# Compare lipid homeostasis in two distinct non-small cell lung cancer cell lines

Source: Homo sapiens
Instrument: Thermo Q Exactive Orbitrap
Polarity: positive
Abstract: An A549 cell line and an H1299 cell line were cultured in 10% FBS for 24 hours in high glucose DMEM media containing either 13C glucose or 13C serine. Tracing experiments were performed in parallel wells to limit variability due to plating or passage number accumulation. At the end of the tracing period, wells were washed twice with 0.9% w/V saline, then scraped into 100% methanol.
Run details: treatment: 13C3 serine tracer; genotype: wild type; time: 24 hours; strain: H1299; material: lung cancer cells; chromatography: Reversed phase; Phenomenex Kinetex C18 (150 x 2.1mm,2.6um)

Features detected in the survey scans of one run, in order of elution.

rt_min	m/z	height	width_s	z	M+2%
13.56	1595.182	1.1e6	6	1	-
13.56	812.697	6.0e5	4	-	-
13.56	796.523	5.9e5	2	-	-
13.56	1506.089	5.0e5	4	1	96
13.56	956.739	4.6e5	8	-	-
13.56	632.633	4.0e5	3	-	-
13.56	824.607	9.2e5	11	-	-
13.57	779.558	7.4e5	7	-	-
13.58	1594.178	1.1e6	6	-	-
13.58	1552.169	1.0e6	8	1	-
13.58	755.521	4.6e5	7	-	-
13.58	1162.856	4.1e5	3	-	-
13.59	746.597	1.2e6	11	-	-
13.59	799.545	1.0e6	8	-	-
13.59	780.553	1.0e6	13	-	-
13.59	781.557	9.2e5	5	-	-
13.59	770.870	8.1e5	6	-	-
13.60	1504.168	1.5e6	3	1	-
13.60	1151.865	8.8e5	5	-	-
13.60	1533.165	7.7e5	7	-	-
13.60	1558.179	4.1e5	8	-	-
13.61	1578.182	5.6e5	4	-	-
13.61	772.073	5.2e5	6	-	-
13.61	1148.326	5.1e5	6	-	-
13.62	577.504	4.3e5	7	-	-
13.63	577.487	7.9e5	4	-	-
13.63	521.457	7.7e5	7	-	-
13.63	765.702	5.2e5	6	-	-
13.63	1151.362	5.2e5	6	-	-
13.63	689.531	4.4e5	6	-	-
13.63	771.893	4.2e5	6	-	-
13.63	780.058	9.2e5	6	-	-
13.63	556.493	5.5e5	7	-	-
13.64	820.613	7.7e5	6	-	-
13.64	1509.166	7.2e5	5	-	-
13.64	742.526	7.0e5	6	-	-
13.64	1163.360	5.2e5	4	-	-
13.64	819.592	4.9e5	11	-	-
13.64	605.550	4.4e5	4	-	-
13.66	740.521	1.4e6	7	-	-
